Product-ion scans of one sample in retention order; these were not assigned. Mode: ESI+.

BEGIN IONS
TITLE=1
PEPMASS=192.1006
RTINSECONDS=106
91.0555 26
129.0724 21
133.1012 26
156.9758 26
167.9796 66
169.9543 24
171.0342 24
174.1239 26
175.0169 28
192.1037 100
END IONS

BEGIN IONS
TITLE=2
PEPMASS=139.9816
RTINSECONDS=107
85.0255 18
93.0297 16
95.0873 32
97.0629 17
111.0446 19
111.0866 16
113.0939 18
119.0587 17
123.0798 17
139.9791 100
END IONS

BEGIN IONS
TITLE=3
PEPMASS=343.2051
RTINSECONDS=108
95.0889 41
106.0872 33
181.0544 37
183.0999 100
184.1030 48
193.1597 30
198.0784 39
214.1009 31
275.0480 35
300.0946 35
END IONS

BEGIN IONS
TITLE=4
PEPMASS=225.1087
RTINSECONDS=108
115.0745 29
121.1031 25
139.0754 26
167.1028 29
183.0961 28
185.0219 23
191.1510 28
197.0756 25
209.1512 24
225.1120 100
END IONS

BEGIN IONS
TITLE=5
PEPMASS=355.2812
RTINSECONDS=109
126.0705 24
158.9952 23
168.1015 24
172.0605 23
183.0961 100
205.1293 30
313.0963 24
332.0979 24
340.2556 26
355.2843 54
END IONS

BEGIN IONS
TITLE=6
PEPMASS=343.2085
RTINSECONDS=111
154.0802 14
179.0884 13
182.0886 16
183.0987 100
184.1013 18
209.1031 13
211.0836 13
236.1626 14
263.1132 14
273.1935 15
END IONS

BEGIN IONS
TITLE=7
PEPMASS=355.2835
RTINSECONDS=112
105.0660 24
118.0436 25
153.0603 24
175.0883 24
183.1017 74
194.0990 38
243.9648 25
314.0678 24
317.1617 24
355.2848 100
END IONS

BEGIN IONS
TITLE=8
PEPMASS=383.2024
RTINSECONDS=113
153.0627 28
183.1002 100
205.1269 34
209.0205 30
209.0809 30
226.1253 34
262.9326 33
273.1196 29
308.0230 30
381.2292 34
END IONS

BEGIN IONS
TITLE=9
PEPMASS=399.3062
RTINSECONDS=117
130.9837 21
225.1095 24
239.0888 32
239.1252 34
251.0584 22
285.0456 20
299.1575 24
356.0834 20
373.1615 25
399.3055 100
END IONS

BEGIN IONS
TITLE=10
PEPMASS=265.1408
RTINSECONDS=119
107.0890 18
139.0800 24
143.1039 19
156.0905 20
185.0596 21
207.0648 20
235.1340 22
249.1372 25
257.1714 19
265.1430 100
END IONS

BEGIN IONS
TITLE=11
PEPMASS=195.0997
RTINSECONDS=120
110.0678 41
135.0448 27
147.9966 31
153.9543 33
166.0737 30
168.0987 27
177.1698 28
178.0813 32
183.1066 29
195.0959 100
END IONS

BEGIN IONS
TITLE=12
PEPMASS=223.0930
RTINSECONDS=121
115.0687 68
159.0452 84
160.0748 84
183.0260 74
192.0892 93
204.9332 100
206.0718 67
207.1373 99
212.1014 88
213.0926 74
END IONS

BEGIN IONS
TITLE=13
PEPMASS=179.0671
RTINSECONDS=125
125.0922 30
126.0346 42
132.0825 28
153.0871 30
157.0182 28
161.9617 41
162.0794 34
169.0640 34
171.0819 42
179.0683 100
END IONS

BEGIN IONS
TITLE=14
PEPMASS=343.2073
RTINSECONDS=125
165.0911 11
166.0607 11
167.0999 9
181.0518 11
181.0823 22
183.0990 100
184.0735 11
184.0988 23
324.1565 9
327.2004 9
END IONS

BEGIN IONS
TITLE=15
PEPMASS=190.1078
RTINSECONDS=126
89.0501 45
101.0177 40
121.9766 42
129.9525 49
131.0289 45
137.0568 44
139.9886 40
167.9756 58
171.1003 45
190.1049 100
END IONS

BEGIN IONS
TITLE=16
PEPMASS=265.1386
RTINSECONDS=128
131.0861 26
167.0642 25
168.0061 22
187.1372 23
194.0867 26
223.0447 39
241.0485 23
249.1456 22
256.1301 22
265.1422 100
END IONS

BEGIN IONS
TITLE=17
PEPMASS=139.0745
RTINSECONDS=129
80.9474 65
97.0650 67
98.9544 86
113.0517 84
116.9704 57
121.9711 90
124.0318 65
126.9649 67
127.0523 58
139.0732 100
END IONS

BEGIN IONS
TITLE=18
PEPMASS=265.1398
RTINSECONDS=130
151.0988 32
173.0946 33
181.1214 29
188.0928 29
204.1627 34
237.0279 60
242.0092 32
247.2267 40
249.1440 48
265.1388 100
END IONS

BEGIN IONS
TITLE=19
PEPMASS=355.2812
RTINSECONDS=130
105.0333 29
181.0824 35
183.1001 100
226.0744 29
233.1141 29
239.1280 28
263.0969 31
275.0977 31
326.0999 28
355.2815 89
END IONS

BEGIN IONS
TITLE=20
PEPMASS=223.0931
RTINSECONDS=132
102.9694 16
109.0652 16
134.0940 15
146.8524 14
147.9869 14
163.0566 16
180.0767 18
191.0435 18
204.1030 16
223.0961 100
END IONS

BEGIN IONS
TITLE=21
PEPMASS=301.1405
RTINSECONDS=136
107.0929 31
137.0581 69
198.0811 31
216.0629 31
223.0680 40
225.1424 33
249.1902 30
268.0615 46
268.0926 32
301.1375 100
END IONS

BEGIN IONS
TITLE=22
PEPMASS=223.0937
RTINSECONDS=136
143.1061 23
162.0629 22
164.0812 21
165.0861 20
167.9852 22
176.0644 22
199.0701 20
205.0242 20
207.0646 26
223.0910 100
END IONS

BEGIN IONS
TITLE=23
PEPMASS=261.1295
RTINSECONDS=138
124.0891 7
128.0467 9
139.0681 7
187.1096 7
199.0897 7
200.0361 7
210.0993 9
215.0730 8
242.1871 8
261.1303 100
END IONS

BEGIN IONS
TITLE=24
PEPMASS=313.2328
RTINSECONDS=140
107.0805 50
167.0689 31
171.1095 38
195.1706 32
206.1642 33
251.0860 35
263.0674 33
263.9614 31
296.2049 34
313.2318 100
END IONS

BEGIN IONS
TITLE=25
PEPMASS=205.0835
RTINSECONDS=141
123.0811 38
139.0470 26
141.0940 25
151.0693 23
159.1152 26
178.0441 29
178.1173 35
188.0939 25
192.0339 27
205.0807 100
END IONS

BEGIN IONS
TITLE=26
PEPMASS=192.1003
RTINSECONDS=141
129.0566 25
150.0959 28
159.9539 23
160.0418 34
167.9754 30
168.0676 20
168.9732 21
169.9748 26
173.0944 22
192.1013 100
END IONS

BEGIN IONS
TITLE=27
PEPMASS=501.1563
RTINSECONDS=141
123.1166 44
161.1429 41
225.1082 52
301.1424 42
314.1025 42
315.1640 41
357.1715 41
361.1275 52
362.1218 45
501.1605 100
END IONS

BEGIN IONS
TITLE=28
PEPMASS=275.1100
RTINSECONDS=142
111.0838 20
126.0435 25
129.0702 20
152.0558 22
217.0755 21
227.1427 21
227.2146 22
253.0308 23
259.1646 48
275.1086 100
END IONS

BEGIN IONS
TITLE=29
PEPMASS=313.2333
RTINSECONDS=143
91.0537 22
93.0677 17
123.0373 17
141.0871 17
147.0838 23
160.0848 19
211.0719 18
297.1985 17
311.1465 34
313.2324 100
END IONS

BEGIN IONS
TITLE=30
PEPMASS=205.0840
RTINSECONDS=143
95.0824 28
121.0584 26
123.0836 27
131.0700 23
153.0970 26
169.0986 22
178.0442 27
187.1003 45
192.1002 26
205.0804 100
END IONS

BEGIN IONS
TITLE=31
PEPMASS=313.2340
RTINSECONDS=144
95.0657 30
105.0680 34
112.9714 30
147.0766 30
151.0402 30
194.0617 32
209.1096 31
250.0859 33
306.0861 30
313.2354 100
END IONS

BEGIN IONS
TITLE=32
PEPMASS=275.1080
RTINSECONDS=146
95.0288 32
111.0754 27
160.0672 43
162.0427 30
193.1321 29
208.0758 33
230.0675 27
230.1429 29
235.0425 27
275.1056 100
END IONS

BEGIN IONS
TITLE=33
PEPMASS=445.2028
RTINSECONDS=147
111.0439 26
179.1014 32
193.0835 38
205.1308 28
265.1445 100
266.1464 29
272.1180 30
316.2131 28
401.1768 26
425.1005 27
END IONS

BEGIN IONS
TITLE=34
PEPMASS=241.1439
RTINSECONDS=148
105.0130 58
113.0623 73
144.9650 57
166.0892 52
183.0988 100
186.0401 70
190.0887 52
195.1323 78
225.1518 78
233.2054 54
END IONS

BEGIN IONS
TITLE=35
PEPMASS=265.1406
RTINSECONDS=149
93.0681 90
99.0730 58
123.1212 58
191.1095 62
207.1019 61
212.0927 64
246.1494 70
249.1106 64
263.1259 84
265.1441 100
END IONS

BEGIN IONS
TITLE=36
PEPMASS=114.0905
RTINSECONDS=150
96.0821 14
97.0637 11
97.1001 11
114.0901 100
END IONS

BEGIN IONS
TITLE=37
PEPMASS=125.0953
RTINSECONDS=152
83.0501 17
84.0787 18
84.9625 20
107.0854 38
110.0387 15
125.0961 100
END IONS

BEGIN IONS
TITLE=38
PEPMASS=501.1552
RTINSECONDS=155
125.0633 20
153.0945 21
219.0953 22
225.1366 24
267.1983 24
282.0490 21
291.0917 22
297.1235 28
416.6702 23
501.1522 100
END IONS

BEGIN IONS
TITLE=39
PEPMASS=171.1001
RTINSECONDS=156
101.0258 8
111.0817 13
113.0960 8
124.0826 9
125.0965 11
142.0474 9
153.0577 11
154.0904 10
160.0546 9
171.0965 100
END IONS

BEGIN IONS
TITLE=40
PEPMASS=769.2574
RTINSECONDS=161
139.0372 32
165.0625 22
185.0846 21
227.0978 26
291.0831 100
292.0905 35
293.1048 21
294.1662 21
311.1255 22
478.1256 21
END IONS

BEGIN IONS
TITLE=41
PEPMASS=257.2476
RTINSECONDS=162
153.0234 37
169.0902 34
181.0894 31
182.0807 39
207.1365 31
217.0640 38
221.1620 35
239.1272 48
239.1641 32
257.2446 100
END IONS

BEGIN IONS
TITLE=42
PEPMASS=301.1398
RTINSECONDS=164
100.9340 35
137.0609 100
138.0901 34
177.1106 43
223.1363 34
258.2504 38
268.0695 56
277.0761 71
283.1744 42
301.1434 77
END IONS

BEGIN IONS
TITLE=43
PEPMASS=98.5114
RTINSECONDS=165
90.5233 100
END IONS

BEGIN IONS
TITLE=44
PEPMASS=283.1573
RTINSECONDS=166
89.0621 48
97.0981 58
103.0762 49
133.0860 100
153.1254 53
163.1555 53
207.1017 54
241.0172 56
267.1679 60
270.0852 46
END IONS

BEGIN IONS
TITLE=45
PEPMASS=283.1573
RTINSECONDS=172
99.0427 99
103.0744 78
114.0623 78
126.9515 80
160.0849 84
177.1673 100
183.0987 80
252.0705 74
265.1375 90
274.0930 91
END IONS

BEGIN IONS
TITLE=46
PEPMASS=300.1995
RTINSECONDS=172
114.0623 38
137.0585 50
142.0357 43
180.1142 35
201.0951 38
221.0805 51
257.2496 56
259.0632 58
268.0735 100
283.1687 75
END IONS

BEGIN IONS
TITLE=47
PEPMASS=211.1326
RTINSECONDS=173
99.0423 66
107.0828 57
109.0642 52
149.0224 100
155.0774 48
164.0694 48
169.0771 47
194.0819 79
201.0711 48
211.1361 65
END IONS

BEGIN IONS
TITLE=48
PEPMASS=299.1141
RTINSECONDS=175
185.0893 56
194.0527 67
209.0826 63
221.0803 57
257.2425 62
268.0704 100
280.1190 52
290.1733 56
297.1693 54
299.1182 62
END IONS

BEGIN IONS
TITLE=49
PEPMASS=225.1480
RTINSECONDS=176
95.0509 46
109.1031 46
123.0814 42
123.1171 77
141.9645 51
149.0986 73
151.1129 44
167.0666 95
207.1360 100
225.1518 71
END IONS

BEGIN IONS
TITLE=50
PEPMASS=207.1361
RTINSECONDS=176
93.0661 89
105.0700 68
121.1044 69
123.0771 72
133.0531 71
146.0896 70
147.1114 86
161.0623 71
204.0803 76
207.1372 100
END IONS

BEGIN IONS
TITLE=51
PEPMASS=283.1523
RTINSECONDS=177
131.0871 15
199.0985 14
205.1182 14
225.1101 18
244.0115 15
249.0715 14
265.1465 40
267.1427 17
267.1955 22
283.1512 100
END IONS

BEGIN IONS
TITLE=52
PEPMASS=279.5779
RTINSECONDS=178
115.0838 23
149.0228 100
185.0812 34
188.0358 20
223.0540 33
234.1232 23
259.0623 41
261.0342 31
263.0906 36
268.0710 43
END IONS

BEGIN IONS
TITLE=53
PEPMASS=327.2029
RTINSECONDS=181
107.0513 41
133.0855 36
149.0931 18
183.0988 19
200.0956 20
215.1076 21
221.1338 18
227.1609 18
325.1595 22
327.1985 100
END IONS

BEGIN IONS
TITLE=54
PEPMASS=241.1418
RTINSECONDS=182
107.0858 18
123.0846 14
126.9605 14
165.0975 19
177.0880 14
179.1204 17
205.1231 19
223.1303 20
225.1468 15
241.1409 100
END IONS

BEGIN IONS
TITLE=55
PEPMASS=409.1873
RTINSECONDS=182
181.1235 10
187.0556 12
193.0522 10
210.1142 11
223.1071 11
251.0954 13
390.1615 11
392.1913 13
407.1861 24
409.1821 100
END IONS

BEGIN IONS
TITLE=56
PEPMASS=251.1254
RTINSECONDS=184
95.0540 8
147.1162 9
151.1085 7
169.1252 12
189.0830 9
198.0253 7
215.1298 11
235.1346 10
241.1192 7
251.1249 100
END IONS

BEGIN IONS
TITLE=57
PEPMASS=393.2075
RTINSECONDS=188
184.0750 14
189.1143 15
207.1038 14
228.1690 12
249.1521 9
251.1238 13
313.1281 13
346.1671 12
391.2404 10
393.2087 100
END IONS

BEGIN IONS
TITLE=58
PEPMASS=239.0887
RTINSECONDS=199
95.0843 12
99.0428 9
141.0872 8
159.0979 7
175.0692 9
179.1077 8
181.0840 7
198.0535 8
222.1163 10
239.0884 100
END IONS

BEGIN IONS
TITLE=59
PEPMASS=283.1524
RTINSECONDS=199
93.0720 21
99.0436 23
121.0317 31
172.1317 51
183.0943 25
195.1016 21
219.1632 29
249.1498 40
267.1679 22
283.1506 100
END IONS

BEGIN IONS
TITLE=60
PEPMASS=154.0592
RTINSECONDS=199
99.0828 20
101.0397 23
107.0300 28
107.0888 21
109.0668 24
120.0477 21
125.0899 19
127.0347 74
137.0923 37
154.0597 100
END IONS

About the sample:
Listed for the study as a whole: Homo sapiens, environmental samples
Acquired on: maXis
Preparation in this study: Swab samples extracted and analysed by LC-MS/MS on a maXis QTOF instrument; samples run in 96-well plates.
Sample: material: house wall surface
Dataset: Amazon skin and environmental samples
MassIVE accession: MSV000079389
